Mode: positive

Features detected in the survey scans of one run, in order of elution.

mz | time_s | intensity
338.262 | 812 | 3.4e1
1503.573 | 812 | 2.1e1
539.650 | 812 | 1.9e1
304.959 | 813 | 5.3e1
711.146 | 813 | 5.1e1
1023.354 | 813 | 4.2e1
542.146 | 813 | 3.3e1
641.073 | 813 | 1.7e1
607.130 | 813 | 1.5e1
485.235 | 813 | 1.4e1
578.147 | 813 | 5.6e1
917.437 | 813 | 5.6e1
271.083 | 813 | 5.1e1
967.458 | 813 | 5.0e1
1022.355 | 813 | 4.1e1
1019.353 | 813 | 3.7e1
491.133 | 813 | 2.4e1
1018.354 | 813 | 2.1e1
780.252 | 813 | 1.7e1
939.421 | 813 | 1.5e1
991.468 | 813 | 1.5e1
521.192 | 813 | 1.4e1
484.247 | 814 | 5.4e1
270.587 | 814 | 3.0e1
115.967 | 814 | 2.3e1
101.013 | 814 | 1.4e1
272.078 | 814 | 1.3e1
1021.368 | 814 | 6.9e1
537.151 | 814 | 6.2e1
512.188 | 814 | 4.4e1
291.597 | 814 | 4.1e1
538.148 | 814 | 3.1e1
580.160 | 814 | 2.4e1
528.289 | 814 | 2.2e1
1043.330 | 814 | 1.2e1
507.218 | 815 | 2.8e1
142.988 | 815 | 1.7e1
578.157 | 815 | 4.3e1
101.072 | 815 | 1.8e1
527.196 | 816 | 1.8e1
781.245 | 816 | 1.6e1
223.974 | 816 | 1.3e1
117.966 | 816 | 1.1e1
578.142 | 817 | 3.0e1
918.440 | 817 | 2.1e1
245.223 | 817 | 1.2e1
182.957 | 818 | 2.5e1
435.215 | 819 | 3.8e1
534.251 | 819 | 2.6e1
141.986 | 819 | 3.1e1
115.970 | 819 | 2.3e1
143.965 | 820 | 5.0e1
101.076 | 820 | 2.4e1
536.140 | 820 | 1.7e1
137.968 | 820 | 1.2e1
939.403 | 820 | 1.2e1
600.429 | 821 | 1.2e1
111.521 | 821 | 4.1e1
186.981 | 821 | 2.3e1
113.018 | 822 | 3.6e1
245.220 | 822 | 1.4e1
338.258 | 822 | 2.5e1
263.229 | 824 | 3.6e1
418.213 | 824 | 2.9e1
101.073 | 825 | 2.2e1
817.438 | 825 | 1.2e1
263.224 | 826 | 3.7e1
140.997 | 827 | 4.2e1
101.509 | 827 | 1.5e1
491.148 | 828 | 2.9e1
113.971 | 828 | 1.4e1
184.986 | 829 | 6.1e1
245.871 | 829 | 2.1e1
417.216 | 829 | 7.3e1
141.956 | 829 | 1.9e1
117.962 | 829 | 1.6e1
143.964 | 830 | 5.0e1
113.019 | 831 | 3.5e1
336.312 | 831 | 1.8e1
111.523 | 831 | 6.0e1
184.983 | 832 | 6.9e1
337.255 | 832 | 6.0e1
223.983 | 832 | 1.8e1
182.961 | 833 | 3.5e1
158.959 | 833 | 1.9e1
101.015 | 835 | 1.6e1
186.977 | 835 | 3.9e1
165.987 | 836 | 1.7e1
115.968 | 836 | 3.1e1
141.986 | 837 | 3.0e1
101.510 | 837 | 1.4e1
144.982 | 838 | 1.5e1
142.990 | 838 | 1.8e1
110.024 | 839 | 2.0e1
113.970 | 839 | 1.7e1
338.263 | 840 | 1.6e1
143.962 | 840 | 6.1e1
145.957 | 840 | 2.9e1
141.959 | 840 | 2.1e1
564.482 | 840 | 1.1e1
